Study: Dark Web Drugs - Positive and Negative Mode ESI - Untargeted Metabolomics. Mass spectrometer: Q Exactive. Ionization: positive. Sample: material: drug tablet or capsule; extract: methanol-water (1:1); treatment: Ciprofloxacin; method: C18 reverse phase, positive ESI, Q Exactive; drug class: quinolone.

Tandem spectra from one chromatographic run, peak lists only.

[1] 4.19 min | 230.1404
<peaks>
83.957 (5)
124.087 (10)
134.934 (4)
177.983 (4)
230.140 (100)
</peaks>

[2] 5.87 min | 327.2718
<peaks>
51.062 (5)
62.891 (4)
77.005 (21)
89.059 (6)
95.016 (100)
95.085 (5)
145.155 (5)
168.967 (5)
196.892 (5)
301.249 (5)
310.310 (17)
327.271 (29)
</peaks>

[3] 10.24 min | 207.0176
<peaks>
115.964 (100)
116.972 (5)
133.975 (37)
156.991 (5)
165.991 (8)
184.001 (14)
</peaks>

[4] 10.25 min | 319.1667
<peaks>
113.964 (7)
198.855 (14)
198.905 (4)
216.864 (5)
226.848 (7)
244.859 (33)
254.844 (36)
255.847 (6)
272.855 (93)
272.904 (4)
273.856 (9)
295.871 (6)
319.167 (100)
</peaks>

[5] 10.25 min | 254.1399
<peaks>
54.027 (3)
69.983 (3)
82.065 (5)
84.960 (16)
102.970 (6)
166.096 (4)
172.085 (4)
208.884 (9)
231.900 (13)
254.140 (100)
</peaks>
